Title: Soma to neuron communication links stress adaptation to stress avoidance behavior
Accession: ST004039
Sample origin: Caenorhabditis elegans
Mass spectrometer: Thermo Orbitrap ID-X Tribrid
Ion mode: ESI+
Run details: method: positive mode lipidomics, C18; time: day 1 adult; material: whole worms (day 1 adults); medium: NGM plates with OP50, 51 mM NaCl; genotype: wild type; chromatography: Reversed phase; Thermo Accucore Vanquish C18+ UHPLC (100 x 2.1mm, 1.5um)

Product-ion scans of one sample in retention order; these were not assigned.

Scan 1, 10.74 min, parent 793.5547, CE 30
86.096|8
146.982|18
184.073|100
588.507|4
609.483|3
610.488|12
625.520|5
734.479|6
793.548|4

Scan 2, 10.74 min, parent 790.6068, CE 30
86.096|3
124.086|4
184.073|100
210.900|3
364.386|3
649.521|6
732.554|9

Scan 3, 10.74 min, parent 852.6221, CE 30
184.073|100
289.293|8
624.102|8
625.522|41

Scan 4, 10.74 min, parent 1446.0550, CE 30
150.820|5
176.820|4
184.073|100
207.892|4
570.603|5
732.553|13
1007.227|5

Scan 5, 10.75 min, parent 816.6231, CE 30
86.096|7
146.982|13
159.051|2
184.052|4
184.073|100
374.281|2
633.485|24
634.489|3
757.479|5
758.581|5

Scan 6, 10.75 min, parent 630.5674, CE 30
141.043|24
173.081|100
201.046|30
213.161|25

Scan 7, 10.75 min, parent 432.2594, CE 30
56.684|50
88.112|100
100.603|53
117.252|44
228.308|60
328.868|45

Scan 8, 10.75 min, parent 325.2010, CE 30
148.923|91
160.616|100

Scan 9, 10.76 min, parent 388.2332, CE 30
51.406|45
57.422|45
73.748|46
88.112|100
105.425|52
109.035|43
289.412|49

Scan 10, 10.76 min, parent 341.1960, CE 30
66.402|97
98.422|95
237.749|93
320.343|100

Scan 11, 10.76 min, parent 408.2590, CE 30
52.665|83
60.466|83
83.434|100
106.876|84
128.445|96

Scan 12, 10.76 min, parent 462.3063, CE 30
56.399|82
67.940|83
88.112|100
93.268|75
94.746|84
227.370|93

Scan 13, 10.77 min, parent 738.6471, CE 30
86.096|2
184.073|100

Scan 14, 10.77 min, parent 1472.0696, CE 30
184.073|100
758.570|4

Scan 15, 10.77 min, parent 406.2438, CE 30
51.836|72
54.406|72
70.473|83
92.401|77
107.899|82
146.345|100
166.921|75

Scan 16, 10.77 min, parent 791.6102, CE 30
86.097|16
146.982|42
184.073|100
185.077|7
317.938|6
470.919|6
587.502|13
609.483|50
619.136|8
733.483|13

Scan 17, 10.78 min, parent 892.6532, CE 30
184.073|100
259.797|5
583.171|5
793.779|5
834.595|8

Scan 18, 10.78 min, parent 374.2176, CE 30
84.396|76
84.947|77
88.112|100
92.672|85
130.027|83
169.670|78
182.311|75

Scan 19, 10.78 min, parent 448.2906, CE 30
51.282|45
66.654|55
88.112|100
92.390|54
110.342|50
125.818|49
176.252|47

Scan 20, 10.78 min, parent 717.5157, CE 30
184.075|100
469.863|31
494.967|25
532.258|30
549.488|49
575.495|32
576.503|97
579.722|31

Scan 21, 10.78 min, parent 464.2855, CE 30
68.901|100
144.028|87

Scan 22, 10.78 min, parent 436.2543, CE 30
50.316|47
52.927|43
149.024|100

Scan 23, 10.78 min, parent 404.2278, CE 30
51.214|90
77.004|100
154.749|86
165.375|86
298.770|92

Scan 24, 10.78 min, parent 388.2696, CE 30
79.103|68
88.112|100
134.876|79
227.106|74
274.078|63

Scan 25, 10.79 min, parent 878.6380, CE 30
96.470|3
116.751|3
184.073|100
212.925|3
820.590|7

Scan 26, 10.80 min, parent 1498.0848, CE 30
184.073|100
758.576|7

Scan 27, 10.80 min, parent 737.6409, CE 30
164.008|2
169.562|2
184.073|100
228.305|3

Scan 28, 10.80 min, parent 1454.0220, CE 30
184.074|35
271.311|16
339.287|28
440.202|17
508.659|18
561.487|59
573.487|89
599.506|100
611.503|61
802.786|16
1142.013|19
1220.063|16

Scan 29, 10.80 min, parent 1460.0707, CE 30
184.073|100
185.077|5
197.087|3
206.065|4
758.561|6
759.558|5

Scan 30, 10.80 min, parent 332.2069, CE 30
50.423|82
50.536|99
60.185|96
71.894|93
99.804|83
128.496|79
169.086|100
